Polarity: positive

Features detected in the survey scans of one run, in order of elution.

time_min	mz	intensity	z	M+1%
16.44	526.530	2.8e1	-	-
16.44	536.510	2.7e1	-	-
16.44	621.599	2.6e1	-	-
16.44	715.204	1.8e1	-	-
16.44	498.406	1.8e1	-	-
16.44	572.504	1.8e1	-	-
16.44	533.367	1.5e1	-	-
16.44	937.593	1.4e1	-	-
16.44	545.464	1.2e1	-	-
16.45	596.614	3.3e1	-	-
16.45	633.616	2.1e1	-	-
16.45	638.670	1.8e1	-	-
16.45	611.641	1.6e1	-	-
16.45	171.153	1.4e1	-	-
16.46	568.575	4.3e1	-	-
16.46	620.607	4.1e1	-	-
16.46	453.780	2.6e1	-	-
16.46	508.488	2.2e1	-	-
16.46	498.492	2.0e1	-	-
16.46	606.597	4.4e1	-	-
16.46	182.189	4.1e1	-	-
16.46	658.617	2.5e1	-	-
16.46	662.655	2.1e1	-	-
16.46	136.021	1.5e1	-	-
16.46	716.205	1.1e1	-	-
16.47	591.565	2.5e1	-	-
16.47	735.431	2.0e1	-	-
16.47	839.589	1.5e1	-	-
16.47	149.022	1.3e1	-	-
16.48	524.512	3.3e1	-	-
16.48	660.627	2.4e1	-	-
16.48	546.501	2.4e1	-	-
16.48	112.088	2.2e1	-	-
16.48	622.409	1.5e1	-	-
16.48	250.177	1.1e1	-	-
16.48	504.437	1.1e1	-	-
16.49	538.532	4.2e1	-	-
16.49	554.558	3.7e1	-	-
16.49	581.577	2.9e1	-	-
16.49	634.633	2.9e1	-	-
16.49	339.345	1.8e1	-	-
16.49	587.538	1.7e1	-	-
16.49	186.979	1.7e1	-	-
16.49	541.430	1.0e1	-	-
16.50	793.548	2.1e1	1	65
16.50	751.485	2.1e1	-	-
16.50	579.562	2.0e1	-	-
16.50	547.487	1.5e1	-	-
16.51	593.560	2.1e1	-	-
16.51	570.465	1.5e1	-	-
16.51	645.602	2.1e1	-	-
16.51	494.454	1.8e1	-	-
16.51	391.286	1.3e1	-	-
16.52	602.554	2.9e1	-	-
16.52	813.523	2.7e1	-	-
16.52	670.616	1.7e1	-	-
16.52	597.610	1.5e1	-	-
16.52	215.125	1.4e1	-	-
16.52	105.957	9.1e0	-	-
16.53	445.315	2.6e1	-	-
16.53	642.592	2.2e1	-	-
16.53	548.522	2.2e1	-	-
16.53	549.511	2.0e1	-	-
16.53	466.432	1.5e1	-	-
16.53	415.296	1.4e1	-	-
16.53	149.937	1.0e1	-	-
16.54	401.286	3.1e1	-	-
16.54	538.524	2.9e1	-	-
16.54	664.670	2.3e1	-	-
16.54	619.605	2.3e1	-	-
16.54	623.396	1.5e1	-	-
16.54	692.683	1.4e1	-	-
16.55	357.263	4.4e1	-	-
16.55	648.642	3.1e1	-	-
16.55	512.514	2.2e1	-	-
16.55	635.638	2.1e1	-	-
16.55	537.519	1.8e1	-	-
16.55	129.987	1.6e1	-	-
16.55	158.970	1.2e1	-	-
16.56	406.326	4.5e1	-	-
16.56	524.522	3.9e1	-	-
16.56	567.563	2.8e1	-	-
16.56	676.650	2.3e1	-	-
16.56	507.472	1.5e1	-	-
16.56	557.473	1.0e1	-	-
16.57	693.457	2.4e1	-	-
16.57	657.578	1.8e1	-	-
16.57	215.131	1.1e1	-	-
16.57	616.568	3.5e1	-	-
16.57	313.239	3.1e1	-	-
16.57	143.960	2.2e1	-	-
16.57	546.489	2.0e1	-	-
16.57	649.645	1.5e1	-	-
16.57	672.510	8.7e0	-	-
16.58	506.460	1.8e1	-	-
16.58	380.334	1.5e1	-	-
16.58	589.546	1.5e1	-	-
16.58	241.886	7.7e0	-	-
16.59	568.568	4.5e1	-	-
16.59	663.471	2.0e1	-	-
